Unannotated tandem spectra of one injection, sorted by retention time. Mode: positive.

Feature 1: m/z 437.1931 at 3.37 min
x=210.0915 y=9
x=251.7571 y=8
x=263.2892 y=9
x=303.2357 y=14
x=309.1772 y=7
x=322.2485 y=14
x=324.9703 y=8
x=339.1807 y=19
x=352.1534 y=100
x=355.1641 y=26
x=358.1053 y=11
x=377.1792 y=18
x=379.0758 y=34
x=381.1824 y=77
x=391.2722 y=12
x=392.3636 y=9
x=393.2311 y=15
x=396.2238 y=86
x=401.4072 y=30
x=405.2477 y=8
x=414.1435 y=45
x=418.4337 y=29
x=419.3364 y=82
x=420.3000 y=11
x=425.4046 y=15
x=428.1578 y=88
x=428.8249 y=63
x=429.4670 y=7

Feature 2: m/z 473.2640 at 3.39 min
x=119.1490 y=5
x=358.9660 y=5
x=371.1420 y=13
x=388.2747 y=9
x=414.9615 y=50
x=420.0788 y=7
x=424.3675 y=11
x=429.7279 y=13
x=455.3227 y=100
x=456.3058 y=35
x=464.1071 y=80
x=464.9317 y=18

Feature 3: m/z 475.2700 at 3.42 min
x=119.1398 y=11
x=179.0405 y=5
x=253.2129 y=4
x=293.2026 y=10
x=295.1534 y=9
x=303.2123 y=18
x=311.2614 y=6
x=325.2022 y=17
x=351.3876 y=12
x=355.1729 y=11
x=357.1860 y=7
x=377.2323 y=5
x=393.1162 y=5
x=395.1327 y=7
x=411.3064 y=4
x=414.6541 y=15
x=415.3077 y=90
x=416.2779 y=54
x=417.3097 y=17
x=428.9635 y=7
x=431.2488 y=9
x=434.0726 y=4
x=439.2915 y=9
x=443.3501 y=8
x=456.3562 y=8
x=457.3024 y=100
x=458.1814 y=11
x=466.1188 y=80

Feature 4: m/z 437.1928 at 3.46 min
x=221.2173 y=1
x=230.0493 y=1
x=243.1474 y=1
x=303.2229 y=1
x=317.2771 y=1
x=323.0818 y=1
x=324.7911 y=1
x=352.0981 y=10
x=358.4175 y=1
x=365.2593 y=1
x=377.1906 y=4
x=379.4314 y=1
x=381.1590 y=6
x=391.3143 y=1
x=393.2206 y=2
x=394.1877 y=1
x=396.1772 y=12
x=400.0788 y=4
x=401.3059 y=2
x=405.3230 y=1
x=414.1008 y=8
x=415.0987 y=2
x=419.4646 y=8
x=420.3161 y=1
x=421.4514 y=1
x=428.2409 y=7
x=428.8767 y=3
x=437.1877 y=100

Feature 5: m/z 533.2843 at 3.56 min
x=443.3297 y=27
x=469.2216 y=76
x=473.2182 y=19
x=475.1543 y=4
x=501.2250 y=100
x=515.3198 y=18
x=516.3260 y=9
x=524.9003 y=39

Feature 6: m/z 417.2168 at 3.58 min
x=119.0513 y=100
x=120.0489 y=65
x=121.0255 y=5
x=126.9813 y=8
x=132.9704 y=7
x=278.0585 y=5
x=295.0476 y=9
x=296.0596 y=15
x=297.1800 y=6

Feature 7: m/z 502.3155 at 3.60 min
x=207.8630 y=12
x=265.2522 y=9
x=308.3228 y=11
x=329.0576 y=10
x=329.8591 y=19
x=343.9902 y=13
x=354.8114 y=14
x=387.1339 y=14
x=397.2122 y=21
x=412.3691 y=22
x=415.2495 y=99
x=423.2356 y=14
x=437.1782 y=100
x=437.8128 y=50
x=443.2026 y=25
x=444.1781 y=10
x=449.2623 y=49
x=453.3409 y=15
x=459.3664 y=17
x=461.1029 y=10
x=467.3364 y=17
x=484.2004 y=19
x=485.3778 y=62
x=490.6008 y=59
x=491.3218 y=11
x=493.2455 y=44
x=493.9015 y=14
x=496.1051 y=40

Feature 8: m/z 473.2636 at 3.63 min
x=119.1464 y=13
x=125.0253 y=16
x=135.1696 y=12
x=199.7628 y=7
x=207.7967 y=11
x=359.1234 y=6
x=371.0456 y=5
x=373.7867 y=14
x=415.2740 y=100
x=429.6878 y=13
x=431.7580 y=16
x=455.2993 y=7
x=456.5488 y=12
x=461.0468 y=7
x=461.7991 y=42
x=463.9918 y=74

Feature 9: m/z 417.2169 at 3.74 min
x=91.0199 y=4
x=119.0496 y=100
x=120.0460 y=61
x=126.9744 y=8
x=277.0769 y=4
x=278.0887 y=5
x=295.0411 y=10
x=296.1265 y=17

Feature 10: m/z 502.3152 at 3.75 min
x=415.1265 y=62
x=437.1037 y=100
x=437.7398 y=38
x=449.0718 y=4
x=467.3746 y=6
x=484.1151 y=9
x=485.2504 y=22
x=493.1828 y=83
x=493.8730 y=18

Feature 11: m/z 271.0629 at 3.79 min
x=121.1493 y=6
x=145.1904 y=4
x=175.1231 y=5
x=197.2210 y=9
x=198.1989 y=6
x=211.1613 y=13
x=215.2184 y=7
x=217.1673 y=5
x=230.2752 y=4
x=243.2882 y=17
x=252.1471 y=29
x=253.1193 y=100
x=253.9228 y=8

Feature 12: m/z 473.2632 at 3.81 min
x=325.3203 y=8
x=339.1814 y=6
x=359.3620 y=41
x=397.3460 y=5
x=415.2481 y=100
x=431.0952 y=13

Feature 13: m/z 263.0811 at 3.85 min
x=99.0243 y=8
x=113.1026 y=14
x=128.9505 y=12
x=132.0076 y=8
x=159.1457 y=7
x=171.1188 y=6
x=179.2042 y=7
x=189.2223 y=23
x=203.2321 y=16
x=205.0872 y=17
x=217.2423 y=25
x=219.1902 y=5
x=220.0336 y=4
x=221.1068 y=19
x=233.2811 y=6
x=234.2173 y=15
x=235.1734 y=21
x=245.2588 y=100
x=246.2530 y=8

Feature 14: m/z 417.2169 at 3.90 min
x=119.0278 y=100
x=120.0470 y=61
x=127.0489 y=7
x=133.0230 y=5
x=278.0568 y=6
x=295.0534 y=11
x=296.0582 y=16

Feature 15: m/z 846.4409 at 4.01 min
x=236.7796 y=19
x=320.9276 y=21
x=432.3405 y=17
x=438.1368 y=74
x=454.3510 y=22
x=499.1873 y=25
x=513.1068 y=32
x=533.2384 y=28
x=535.9584 y=17
x=559.3682 y=26
x=573.5854 y=20
x=575.5245 y=16
x=601.5092 y=26
x=635.4611 y=80
x=706.5266 y=15
x=723.1465 y=20
x=730.4630 y=23
x=737.9619 y=18
x=745.3036 y=97
x=746.1046 y=41
x=754.0018 y=50
x=782.2698 y=17
x=787.5897 y=19
x=788.5229 y=93
x=808.4139 y=42
x=811.2385 y=27
x=828.7559 y=100
x=829.5907 y=64

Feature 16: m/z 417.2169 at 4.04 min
x=119.0870 y=100
x=120.0347 y=61
x=126.9745 y=7
x=133.0193 y=5
x=278.0681 y=5
x=295.1117 y=10
x=296.0937 y=17

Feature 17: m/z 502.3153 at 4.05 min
x=119.1273 y=5
x=281.3174 y=5
x=397.3290 y=7
x=415.2429 y=100
x=451.3381 y=5
x=467.3338 y=5
x=483.3263 y=4
x=485.4004 y=14
x=493.3794 y=30

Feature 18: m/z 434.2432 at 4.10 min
x=398.3554 y=4
x=402.8222 y=4
x=416.4066 y=11
x=417.2009 y=100
x=425.9036 y=45

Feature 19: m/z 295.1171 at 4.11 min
x=97.0432 y=19
x=127.0572 y=17
x=133.0315 y=100
x=144.9803 y=12
x=151.0514 y=25
x=229.0367 y=5
x=247.0822 y=4
x=277.0598 y=97

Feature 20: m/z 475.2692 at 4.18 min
x=195.0015 y=4
x=252.1585 y=4
x=281.1826 y=5
x=303.2413 y=7
x=341.0299 y=8
x=357.2209 y=9
x=400.0698 y=4
x=415.2328 y=100
x=416.2448 y=43
x=417.2310 y=10
x=456.7063 y=12
x=467.4081 y=7

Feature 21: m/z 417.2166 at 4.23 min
x=119.0383 y=100
x=120.0295 y=60
x=126.9748 y=6
x=132.9802 y=5
x=295.0570 y=8
x=296.0511 y=16

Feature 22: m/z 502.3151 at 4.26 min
x=265.8253 y=7
x=270.9532 y=8
x=280.2748 y=10
x=309.2115 y=14
x=350.9589 y=9
x=357.2075 y=13
x=371.3782 y=9
x=372.2080 y=43
x=373.2326 y=23
x=415.0538 y=98
x=417.1373 y=11
x=430.7965 y=16
x=440.4613 y=11
x=442.0197 y=7
x=443.4134 y=15
x=444.2485 y=9
x=448.1833 y=7
x=449.4364 y=8
x=451.2672 y=93
x=457.2004 y=26
x=458.3841 y=9
x=459.1538 y=12
x=461.0924 y=7
x=467.2782 y=14
x=467.9419 y=8
x=484.1591 y=68
x=485.3173 y=100
x=493.6834 y=17

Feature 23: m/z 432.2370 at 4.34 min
x=378.3705 y=9
x=391.1420 y=6
x=395.3159 y=8
x=396.2678 y=100
x=413.2476 y=9
x=414.2769 y=78
x=415.1767 y=77

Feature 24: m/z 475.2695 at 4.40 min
x=119.0924 y=15
x=215.1295 y=19
x=281.1224 y=13
x=303.1354 y=18
x=326.1604 y=12
x=331.1451 y=15
x=357.1422 y=58
x=360.4225 y=13
x=380.2838 y=13
x=382.6942 y=28
x=401.3047 y=17
x=404.1575 y=16
x=413.9997 y=22
x=415.1760 y=78
x=416.2645 y=43
x=417.3840 y=33
x=424.8882 y=26
x=429.0724 y=96
x=431.1996 y=17
x=434.3074 y=24
x=438.5304 y=15
x=439.4017 y=15
x=440.5028 y=12
x=443.3689 y=11
x=456.4526 y=55
x=457.3571 y=100
x=458.2996 y=42
x=466.3766 y=27

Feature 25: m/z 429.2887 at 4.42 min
x=117.0254 y=73
x=119.0854 y=19
x=133.0782 y=30
x=279.1369 y=7
x=295.1960 y=4
x=309.1234 y=6
x=318.8778 y=5
x=340.9998 y=9
x=371.1113 y=100
x=411.1917 y=25
x=412.1544 y=6

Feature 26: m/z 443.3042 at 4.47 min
x=117.0535 y=100
x=119.0430 y=27
x=370.9943 y=26
x=371.8004 y=10
x=385.0944 y=84
x=402.2341 y=8
x=425.0793 y=8
x=426.1823 y=7
x=434.1451 y=31
x=434.8754 y=9

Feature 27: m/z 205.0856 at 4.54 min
x=131.0854 y=4
x=147.0407 y=4
x=149.0955 y=5
x=163.0748 y=5
x=177.0909 y=6
x=187.1133 y=4
x=205.0885 y=100

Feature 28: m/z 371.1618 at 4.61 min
x=129.0589 y=6
x=133.0884 y=8
x=147.0623 y=5
x=177.1758 y=7
x=203.1193 y=4
x=211.1905 y=9
x=251.1389 y=23
x=259.2523 y=12
x=265.1929 y=8
x=279.1746 y=10
x=281.1848 y=9
x=288.2935 y=4
x=297.1188 y=100
x=311.2680 y=17
x=324.1872 y=4
x=325.2279 y=32
x=327.2755 y=13
x=329.2766 y=4
x=343.1526 y=83
x=353.3237 y=26
x=354.3512 y=5
x=355.1878 y=11
x=362.3221 y=17

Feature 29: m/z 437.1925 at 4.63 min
x=210.1335 y=5
x=369.6971 y=11
x=375.2647 y=100
x=419.3298 y=19
x=420.3570 y=5
x=428.2292 y=8

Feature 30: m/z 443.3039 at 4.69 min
x=117.0654 y=100
x=385.1161 y=85
x=402.2086 y=4
x=434.4316 y=11

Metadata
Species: Homo sapiens
Extract: modified Folch chloroform/methanol
Method: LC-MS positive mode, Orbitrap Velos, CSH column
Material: plasma
Project: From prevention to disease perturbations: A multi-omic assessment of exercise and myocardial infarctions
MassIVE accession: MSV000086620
